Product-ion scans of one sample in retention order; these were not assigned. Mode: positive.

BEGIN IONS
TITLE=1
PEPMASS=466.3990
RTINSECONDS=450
71.0892 9
85.1049 29
89.0636 100
133.0907 92
134.0948 7
152.9988 10
161.0706 10
162.9830 10
177.1172 32
180.9949 51
195.1291 8
199.0073 10
252.1742 34
283.1839 15
END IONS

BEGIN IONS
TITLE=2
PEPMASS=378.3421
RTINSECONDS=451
71.0889 18
85.1045 28
87.0494 5
89.0637 100
97.1047 5
107.0737 4
133.0916 64
134.0940 6
139.0567 5
151.1019 16
177.1183 8
195.1290 34
230.1604 6
END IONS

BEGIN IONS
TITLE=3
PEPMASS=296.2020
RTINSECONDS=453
139.0568 19
161.0700 42
163.0314 21
181.0416 25
183.0833 39
189.0497 17
205.0971 19
207.0599 45
225.0708 12
233.0771 34
251.0879 61
274.1872 12
277.1048 29
296.2003 100
END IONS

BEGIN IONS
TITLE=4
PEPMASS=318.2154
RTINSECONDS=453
105.0365 12
149.0628 33
150.0680 26
163.0329 16
181.0452 15
183.0823 12
205.0951 12
207.0614 37
227.1085 12
233.0745 16
251.0886 29
277.1020 19
296.2036 18
318.2152 100
END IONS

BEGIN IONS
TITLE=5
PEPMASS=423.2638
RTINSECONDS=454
89.0633 4
133.0901 5
134.9876 11
152.9993 52
162.9838 34
180.9950 100
181.9978 4
199.0059 16
237.0594 4
END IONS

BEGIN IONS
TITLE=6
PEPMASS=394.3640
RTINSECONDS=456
85.1034 21
89.0629 84
90.0668 14
133.0896 92
151.1012 39
157.1044 11
177.1199 24
195.1294 100
230.1636 15
377.3359 31
END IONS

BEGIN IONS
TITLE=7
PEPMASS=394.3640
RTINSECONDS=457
71.0885 13
85.1055 22
89.0633 88
133.0899 100
151.1007 39
177.1181 17
184.2216 10
195.1286 95
377.3382 11
END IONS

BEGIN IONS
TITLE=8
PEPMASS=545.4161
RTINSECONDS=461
337.1130 2
340.3304 1
485.3629 1
503.3423 1
543.4001 5
545.4163 100
END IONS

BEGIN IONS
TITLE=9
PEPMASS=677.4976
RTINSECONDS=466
133.0887 1
337.1125 9
338.1166 2
365.1448 20
366.1467 3
675.4807 1
677.4979 100
END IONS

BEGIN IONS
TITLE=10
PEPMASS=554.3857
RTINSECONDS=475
133.0875 4
447.3103 3
551.3732 6
552.3824 2
552.8759 2
554.3826 100
END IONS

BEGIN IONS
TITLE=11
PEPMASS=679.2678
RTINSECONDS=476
337.1127 52
338.1167 8
365.1443 100
366.1472 24
677.4965 79
END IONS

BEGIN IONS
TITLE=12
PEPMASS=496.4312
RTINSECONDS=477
89.0644 30
133.0898 54
177.1150 20
283.1772 12
327.0723 14
383.1445 52
384.1444 13
439.2079 100
493.3567 24
494.3423 16
494.5839 66
END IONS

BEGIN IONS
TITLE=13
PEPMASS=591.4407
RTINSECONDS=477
411.3724 100
412.3760 27
413.3791 5
429.3853 4
589.4423 70
591.4459 5
END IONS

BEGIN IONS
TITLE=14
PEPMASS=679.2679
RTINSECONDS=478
337.1121 30
338.1151 6
365.1450 69
366.1480 16
677.4970 100
END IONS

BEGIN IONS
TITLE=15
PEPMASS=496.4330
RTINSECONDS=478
89.0624 33
133.0889 72
166.9914 21
283.1862 30
383.1398 29
384.1461 20
439.2059 100
440.2151 21
493.3363 86
494.3482 53
494.5794 49
END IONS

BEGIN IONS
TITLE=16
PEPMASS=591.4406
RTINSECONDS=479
411.3717 67
412.3748 20
589.4427 100
591.4475 5
END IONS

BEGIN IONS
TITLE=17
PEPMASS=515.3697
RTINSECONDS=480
397.2782 3
399.3101 4
477.3459 2
513.3670 16
515.3676 100
END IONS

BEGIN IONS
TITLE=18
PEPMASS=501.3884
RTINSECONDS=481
289.2645 1
315.1906 1
415.1993 1
433.2025 2
499.3855 28
501.3879 100
END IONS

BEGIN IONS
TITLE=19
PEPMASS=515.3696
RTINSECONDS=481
185.0230 2
227.0276 2
397.2823 3
455.3215 2
477.3417 5
512.3635 2
513.3741 15
515.3693 100
END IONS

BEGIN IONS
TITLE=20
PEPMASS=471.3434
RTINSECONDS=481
113.0269 7
169.0917 5
185.0088 5
469.3595 12
471.3407 100
END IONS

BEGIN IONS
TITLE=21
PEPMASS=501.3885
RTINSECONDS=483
433.2047 1
442.2237 2
498.2871 4
499.3035 1
499.3850 17
501.3878 100
END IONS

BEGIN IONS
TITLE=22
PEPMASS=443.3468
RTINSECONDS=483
95.0894 4
121.1036 3
135.1196 3
201.1649 3
259.0400 3
315.1000 8
381.3283 4
389.1736 6
441.3288 12
443.3441 100
END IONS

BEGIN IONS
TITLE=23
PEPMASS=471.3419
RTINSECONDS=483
139.0098 6
185.0111 5
469.3296 11
471.3409 100
END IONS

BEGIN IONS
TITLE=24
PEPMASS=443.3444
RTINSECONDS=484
121.1043 3
133.1048 3
147.1195 4
159.1237 3
175.1551 5
259.0359 5
315.0969 6
389.1824 5
441.3279 16
443.3445 100
END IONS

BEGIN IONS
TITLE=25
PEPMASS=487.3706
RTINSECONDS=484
485.3583 26
487.3687 100
END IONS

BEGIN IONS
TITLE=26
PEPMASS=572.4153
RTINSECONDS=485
89.0620 16
117.0919 31
133.0890 21
175.1381 26
261.1149 58
313.2055 17
337.1109 100
338.1128 25
365.1444 32
389.2594 17
447.3007 18
505.3458 22
563.3839 25
569.4009 29
END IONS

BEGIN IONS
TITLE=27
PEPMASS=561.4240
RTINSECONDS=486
117.0945 5
559.3947 100
END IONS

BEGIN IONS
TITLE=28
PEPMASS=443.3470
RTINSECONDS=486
122.1074 3
133.1057 7
179.0704 4
315.0992 4
389.1821 6
390.1796 4
441.3264 14
443.3448 100
END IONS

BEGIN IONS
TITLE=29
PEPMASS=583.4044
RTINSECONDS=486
89.0652 2
133.0894 1
337.1017 2
580.3976 2
580.8837 2
581.3099 2
581.3911 2
583.4058 100
END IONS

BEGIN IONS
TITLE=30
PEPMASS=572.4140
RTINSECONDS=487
117.0964 22
175.1372 35
233.1815 27
261.1165 41
313.2054 22
337.1107 100
338.1132 24
365.1433 36
389.2578 28
447.3061 23
505.3442 28
563.3878 28
569.4127 55
570.4044 31
END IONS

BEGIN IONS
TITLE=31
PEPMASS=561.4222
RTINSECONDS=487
99.0807 5
117.0945 9
157.1264 5
175.1354 6
233.1832 5
325.2063 6
558.4083 6
559.3916 100
END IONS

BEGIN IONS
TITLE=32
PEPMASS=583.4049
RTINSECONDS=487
89.0634 2
117.0941 1
175.1381 1
177.1162 1
267.1628 2
337.1127 3
558.0290 3
580.8954 2
581.2929 1
581.3594 2
581.4353 2
583.4050 100
END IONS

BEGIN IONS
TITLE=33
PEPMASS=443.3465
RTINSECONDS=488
133.1047 6
259.0371 5
333.1146 6
389.1748 5
441.3286 23
441.3882 5
443.3441 100
END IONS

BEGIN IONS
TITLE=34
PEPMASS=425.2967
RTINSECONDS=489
153.0003 9
162.9826 7
180.9945 15
199.0065 5
425.2975 100
END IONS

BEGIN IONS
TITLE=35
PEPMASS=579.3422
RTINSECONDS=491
152.9991 7
162.9827 7
180.9937 44
199.0044 9
216.9941 6
219.0101 8
235.0054 32
237.0575 7
244.9888 20
263.0009 100
264.0046 8
319.0639 15
375.1279 6
449.2025 7
END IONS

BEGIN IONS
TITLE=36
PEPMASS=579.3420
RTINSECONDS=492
152.9982 6
162.9825 7
180.9934 44
199.0038 11
216.9937 9
219.0102 8
235.0047 35
237.0569 9
244.9889 20
263.0002 100
264.0041 10
319.0645 16
375.1272 6
449.2036 7
END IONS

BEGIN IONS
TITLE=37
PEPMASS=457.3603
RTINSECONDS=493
109.0233 4
127.0424 18
153.0209 14
171.0291 7
199.0278 73
200.0365 5
217.0417 7
455.3461 4
457.3610 100
END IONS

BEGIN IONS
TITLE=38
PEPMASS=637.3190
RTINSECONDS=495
147.1195 7
239.0514 4
337.0306 28
393.0945 39
394.0995 6
469.1276 5
525.1919 33
526.1957 8
581.2547 100
582.2587 31
583.2621 6
637.3181 38
END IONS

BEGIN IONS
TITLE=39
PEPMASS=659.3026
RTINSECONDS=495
391.1704 2
503.3075 1
581.2523 1
582.2561 1
583.2592 1
601.3292 2
602.3185 2
637.3258 2
639.3257 1
643.4803 1
657.4701 10
659.3009 100
END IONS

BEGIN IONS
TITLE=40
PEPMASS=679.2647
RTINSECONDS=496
337.0307 13
337.1132 42
338.1153 12
365.1439 100
366.1478 20
393.0946 21
525.1909 17
581.2570 100
582.2575 30
583.2563 5
637.3198 63
638.3209 24
639.3239 5
677.4354 7
END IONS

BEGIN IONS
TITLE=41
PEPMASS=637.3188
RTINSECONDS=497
147.1198 5
239.0528 4
325.2075 3
337.0311 31
393.0943 40
394.0980 8
469.1288 6
525.1907 32
526.1955 8
581.2553 100
582.2592 33
583.2630 7
637.3195 41
END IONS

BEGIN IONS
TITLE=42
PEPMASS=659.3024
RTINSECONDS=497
89.0620 2
503.3097 2
601.3179 3
639.3325 3
643.4641 2
655.4590 2
656.4319 4
657.4612 18
659.3023 100
END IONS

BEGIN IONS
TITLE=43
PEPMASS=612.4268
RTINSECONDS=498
133.0872 2
259.0371 2
315.1074 4
323.0998 2
608.8856 6
609.3120 3
609.4184 11
609.8618 2
609.9257 5
610.3727 2
612.4276 100
END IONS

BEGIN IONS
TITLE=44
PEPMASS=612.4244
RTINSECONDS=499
133.0890 1
209.0560 2
265.1279 2
283.2677 2
315.1031 3
417.2455 3
608.8858 5
609.3528 4
609.3826 5
609.4333 4
609.9142 4
610.3415 2
610.4134 2
612.4271 100
END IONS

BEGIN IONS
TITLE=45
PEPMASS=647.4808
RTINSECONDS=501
337.1106 85
338.1133 11
644.4073 6
645.4130 4
645.4645 3
647.4834 100
END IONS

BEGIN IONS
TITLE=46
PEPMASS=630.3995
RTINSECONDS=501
85.1039 5
169.0297 5
283.2693 6
367.1201 6
401.2930 5
411.1472 5
445.3228 5
455.1799 5
489.3495 12
499.2077 6
621.4241 5
627.4340 8
628.4272 7
630.3928 100
END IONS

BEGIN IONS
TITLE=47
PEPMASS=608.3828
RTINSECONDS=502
169.0313 6
209.0608 7
323.0969 7
367.1208 7
401.2951 9
411.3646 5
445.3251 9
489.3476 9
533.3737 10
605.3491 6
605.4650 42
606.4163 8
606.4722 6
608.3806 100
END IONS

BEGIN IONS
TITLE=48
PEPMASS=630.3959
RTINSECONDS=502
125.0035 4
133.0887 3
367.1198 7
401.2957 5
411.1451 7
427.3105 4
445.3255 6
489.3447 9
533.3789 5
551.3182 4
559.3837 4
627.4609 10
628.4189 12
630.3958 100
END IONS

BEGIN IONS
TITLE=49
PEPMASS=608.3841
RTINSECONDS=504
89.0618 5
117.0921 6
125.0014 6
133.0891 5
401.2961 6
411.1509 7
445.3229 10
455.1718 7
489.3492 9
499.2033 7
577.4110 7
605.4591 13
606.4058 6
608.3832 100
END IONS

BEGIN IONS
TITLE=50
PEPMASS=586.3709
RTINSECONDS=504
323.0909 6
367.1203 6
401.2951 9
411.1514 5
411.3718 5
445.3213 7
489.3477 7
499.1995 5
515.3585 5
543.2281 6
583.3979 15
583.9031 6
584.4008 10
586.3659 100
END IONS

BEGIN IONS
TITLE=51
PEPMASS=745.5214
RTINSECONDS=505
133.0871 2
309.2846 2
591.3640 1
669.3906 1
731.5173 2
742.4756 1
742.5460 1
743.4097 2
743.4977 1
743.5391 2
743.9107 2
745.5196 100
END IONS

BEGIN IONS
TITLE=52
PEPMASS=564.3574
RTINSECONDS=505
133.0857 6
169.0317 6
207.1394 11
323.0921 7
357.2685 6
367.1178 14
401.2943 8
411.1437 10
445.3272 6
463.2518 5
533.3714 7
561.4278 8
562.3814 7
564.3561 100
END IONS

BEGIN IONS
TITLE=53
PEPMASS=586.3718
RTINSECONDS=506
169.0283 5
323.0929 8
367.1214 9
383.2839 5
401.2960 5
411.1439 8
445.3207 11
489.3470 9
533.3746 7
577.4028 7
583.3959 19
584.3940 5
584.4278 5
586.3671 100
END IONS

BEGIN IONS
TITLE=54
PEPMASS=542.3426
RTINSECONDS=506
133.0927 5
177.1154 6
223.0600 5
251.0604 6
323.0904 12
337.1107 5
367.1212 5
401.2914 12
411.1476 7
445.3265 6
533.3825 7
539.3673 18
540.3712 8
542.3407 100
END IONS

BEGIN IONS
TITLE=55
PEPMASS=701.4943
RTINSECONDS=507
125.0019 1
309.2859 1
365.1376 2
547.3384 1
659.2855 1
687.4915 2
698.4052 1
698.4535 2
699.3942 1
699.4498 1
699.4900 2
701.4944 100
END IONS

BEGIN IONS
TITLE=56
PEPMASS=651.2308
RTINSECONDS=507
309.2850 18
310.2886 4
337.1110 100
338.1138 20
648.4528 4
648.4835 4
END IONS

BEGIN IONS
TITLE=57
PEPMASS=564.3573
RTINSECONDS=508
207.1038 10
207.1383 25
249.1507 7
267.1623 8
323.0956 7
357.2653 6
401.2994 8
411.1469 6
445.3235 10
455.1779 7
489.3434 9
559.3979 6
561.3877 10
564.3537 100
END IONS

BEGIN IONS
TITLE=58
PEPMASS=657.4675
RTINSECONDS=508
339.1240 1
504.3110 1
611.9096 1
654.4242 2
655.4318 2
657.4669 100
END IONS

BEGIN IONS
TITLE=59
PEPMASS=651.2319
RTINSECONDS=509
309.2845 9
337.1106 100
338.1136 20
649.4351 3
END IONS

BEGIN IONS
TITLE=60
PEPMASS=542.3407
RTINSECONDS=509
125.0033 10
169.0289 7
367.1176 6
401.3003 11
411.1460 7
445.3264 11
455.1781 7
489.3522 12
499.1906 9
533.3813 7
539.3700 13
540.3652 12
540.4067 7
542.3414 100
END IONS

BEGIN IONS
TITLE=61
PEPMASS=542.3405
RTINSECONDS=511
169.0298 8
323.0945 11
367.1242 5
401.2962 13
411.1371 5
445.3210 13
455.1749 9
489.3494 6
533.3730 6
534.3837 4
539.3721 20
539.8763 8
540.3669 9
542.3411 100
END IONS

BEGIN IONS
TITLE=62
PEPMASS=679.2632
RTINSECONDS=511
309.2840 7
337.1117 62
338.1117 8
365.1423 100
366.1453 25
367.1498 5
676.5132 5
677.4684 5
END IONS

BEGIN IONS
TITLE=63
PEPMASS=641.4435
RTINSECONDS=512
89.0608 1
117.0900 1
133.0872 1
169.0304 1
325.2078 5
326.2076 1
337.1101 3
371.2428 1
505.3447 1
638.3743 1
638.4408 2
639.3947 2
639.4492 2
641.4465 100
END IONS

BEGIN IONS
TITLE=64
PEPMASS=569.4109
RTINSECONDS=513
123.1189 3
368.3604 10
567.3539 7
569.4099 100
END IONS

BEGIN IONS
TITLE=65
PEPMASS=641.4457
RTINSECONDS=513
117.0941 2
157.0988 1
175.1315 1
325.2025 6
337.1144 5
338.1136 1
371.2453 1
505.3347 1
603.4219 1
637.8977 1
638.3848 1
639.4124 2
639.4543 2
641.4453 100
END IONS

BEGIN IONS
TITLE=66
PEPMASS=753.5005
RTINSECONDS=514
323.0926 4
337.1088 2
367.1181 7
383.2778 2
401.2953 2
411.1502 4
445.3208 12
446.3236 5
750.4384 3
750.5179 2
751.4473 3
751.5267 10
751.9564 3
753.5010 100
END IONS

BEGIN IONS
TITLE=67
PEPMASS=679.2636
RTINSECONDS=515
337.1114 47
338.1124 11
365.1427 100
366.1474 19
677.4565 4
END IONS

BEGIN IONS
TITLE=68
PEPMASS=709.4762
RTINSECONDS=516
323.0931 7
337.1088 4
339.2572 3
365.1425 47
366.1458 15
367.1187 8
368.1222 3
401.2957 13
445.3192 14
706.4070 7
707.4227 11
707.4994 15
707.9274 8
709.4759 100
END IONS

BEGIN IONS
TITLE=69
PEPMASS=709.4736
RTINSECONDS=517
323.0916 5
337.1084 3
339.2644 3
365.1434 44
366.1409 7
367.1169 5
401.2926 15
402.2964 3
445.3185 9
706.3948 6
707.4189 7
707.4971 8
707.9305 7
709.4749 100
END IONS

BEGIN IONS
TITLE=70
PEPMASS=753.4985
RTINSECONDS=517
323.0913 5
337.1065 2
339.2558 3
367.1188 6
383.2791 3
401.2922 6
411.1499 3
445.3227 11
446.3188 3
489.3441 4
751.4815 5
751.5293 6
751.9619 2
753.5004 100
END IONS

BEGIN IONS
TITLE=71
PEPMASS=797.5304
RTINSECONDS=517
323.0889 2
357.2629 2
367.1233 5
401.2943 3
411.1429 2
445.3207 7
446.3206 4
489.3400 3
507.2787 3
533.3756 2
777.5569 2
794.4929 2
795.5610 4
797.5267 100
END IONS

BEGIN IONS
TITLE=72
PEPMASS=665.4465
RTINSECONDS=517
136.0651 3
279.0615 3
323.0926 10
325.2036 3
357.2633 6
365.1404 5
401.2958 16
402.2986 3
445.3185 6
525.2871 3
663.3967 12
663.4700 11
663.8969 5
665.4459 100
END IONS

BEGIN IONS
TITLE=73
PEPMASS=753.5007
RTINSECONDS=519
323.0910 7
337.1127 2
357.2706 2
367.1170 6
383.2955 2
401.2930 5
402.2938 3
445.3197 8
446.3252 3
463.2441 2
489.3441 4
751.4570 3
751.5297 4
753.5009 100
END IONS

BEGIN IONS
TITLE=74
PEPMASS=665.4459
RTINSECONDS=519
323.0918 12
325.2032 4
357.2640 5
365.1403 5
366.1455 3
367.1202 3
401.2953 15
402.2932 4
445.3210 5
463.2558 2
663.4064 14
663.4756 13
663.9045 4
665.4473 100
END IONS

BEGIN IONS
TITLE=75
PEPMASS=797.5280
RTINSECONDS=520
184.0782 3
323.0913 4
367.1179 5
401.2940 5
427.3132 2
445.3206 7
446.3240 1
489.3533 3
507.2763 2
551.3082 2
793.9874 2
795.4794 2
795.5582 4
797.5274 100
END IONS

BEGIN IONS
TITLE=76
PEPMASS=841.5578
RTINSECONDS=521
133.0861 1
323.0903 4
365.1497 1
367.1224 5
401.2943 2
411.1412 2
445.3252 4
489.3420 4
490.3536 2
507.2782 2
533.3748 2
837.5448 1
839.5844 3
841.5548 100
END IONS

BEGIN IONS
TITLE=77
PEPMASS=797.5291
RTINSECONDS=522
184.0769 3
323.0965 3
339.2566 2
367.1172 5
401.2935 5
411.1390 2
445.3235 6
446.3253 2
489.3477 4
507.2746 2
533.3740 1
794.5082 1
795.5629 5
797.5267 100
END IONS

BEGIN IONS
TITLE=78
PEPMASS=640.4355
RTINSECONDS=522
124.9998 6
157.1282 3
289.1675 3
325.2038 15
326.2069 4
337.1089 18
338.1086 3
637.3969 18
637.9036 6
638.3971 6
638.4445 5
640.4332 100
END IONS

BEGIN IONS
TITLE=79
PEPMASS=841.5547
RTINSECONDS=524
323.0910 2
339.2520 1
367.1202 2
383.2833 2
401.2934 2
445.3223 4
446.3211 2
463.2516 3
489.3496 2
490.3501 2
533.3735 3
534.3837 1
839.5829 4
841.5549 100
END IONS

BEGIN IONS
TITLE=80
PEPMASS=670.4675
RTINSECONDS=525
117.0921 1
175.1372 1
325.2010 2
365.1469 1
366.1536 1
389.2555 1
447.2930 2
667.4073 5
667.4529 5
667.5253 6
668.4552 2
668.5239 3
670.4667 100
END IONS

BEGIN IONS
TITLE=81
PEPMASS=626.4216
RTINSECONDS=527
479.0009 4
541.0178 8
603.4161 3
622.0402 4
623.0427 100
623.3932 5
623.4211 5
623.5025 3
624.0446 26
626.4210 29
END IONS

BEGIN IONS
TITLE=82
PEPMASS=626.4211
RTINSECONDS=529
479.0033 3
540.0186 3
541.0205 10
559.0291 4
622.0399 3
623.0417 100
623.3986 4
624.0424 30
626.4180 21
END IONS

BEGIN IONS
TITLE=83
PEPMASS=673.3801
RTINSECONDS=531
365.1445 4
407.2094 8
669.9576 12
670.4653 100
670.9671 67
671.4684 32
673.3788 13
END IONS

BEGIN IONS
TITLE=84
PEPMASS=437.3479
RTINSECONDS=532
121.1041 3
135.1194 7
137.1344 9
149.1324 3
173.1361 4
189.1676 6
191.1824 3
233.1936 8
235.1746 8
287.2465 4
419.3355 3
423.3704 6
437.3488 100
END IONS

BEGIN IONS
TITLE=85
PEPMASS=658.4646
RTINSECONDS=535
115.0768 38
117.0929 11
133.0869 12
156.0990 8
311.1882 8
387.2443 11
389.2549 9
445.2876 15
447.2885 14
503.3200 9
655.4398 100
655.9423 57
656.4454 37
656.9512 14
END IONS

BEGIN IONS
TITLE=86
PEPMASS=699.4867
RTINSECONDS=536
117.0910 2
175.1319 1
282.2829 1
331.2128 1
337.1078 1
401.2198 1
696.4495 1
697.4601 2
697.9634 1
699.4855 100
END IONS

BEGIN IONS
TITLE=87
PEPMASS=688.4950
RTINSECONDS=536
117.0920 95
157.1062 50
175.1347 100
186.1292 46
233.1787 51
313.2071 66
389.2556 74
447.2975 89
505.3416 83
563.3857 55
621.4282 77
679.4639 45
685.4961 64
686.4660 55
END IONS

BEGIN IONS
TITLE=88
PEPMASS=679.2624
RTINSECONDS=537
108.0865 6
117.0935 8
175.1375 6
337.1096 48
338.1127 12
365.1415 100
366.1454 22
367.1472 4
END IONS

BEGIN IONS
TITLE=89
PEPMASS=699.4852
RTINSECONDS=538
99.0840 1
117.0929 1
133.0904 1
157.1248 1
175.1354 2
389.2536 1
447.2959 1
505.3356 1
563.3867 1
621.4292 1
679.4655 1
696.4614 1
697.4891 1
699.4861 100
END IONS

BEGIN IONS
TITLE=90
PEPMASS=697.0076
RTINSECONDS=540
117.0930 58
175.1343 98
233.1753 41
313.2013 46
331.2133 39
389.2589 86
447.3055 100
505.3417 84
563.3868 82
621.4272 63
679.4720 48
693.4696 54
694.4485 43
695.4825 63
END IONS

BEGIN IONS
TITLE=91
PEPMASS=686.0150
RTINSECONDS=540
115.0762 33
117.0920 94
157.1049 27
157.1269 37
175.1357 68
233.1766 35
313.2021 37
331.2104 34
389.2573 100
447.2992 86
505.3385 67
563.3876 61
621.4260 63
679.4701 54
END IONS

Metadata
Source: Homo sapiens
MS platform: maXis
Preparation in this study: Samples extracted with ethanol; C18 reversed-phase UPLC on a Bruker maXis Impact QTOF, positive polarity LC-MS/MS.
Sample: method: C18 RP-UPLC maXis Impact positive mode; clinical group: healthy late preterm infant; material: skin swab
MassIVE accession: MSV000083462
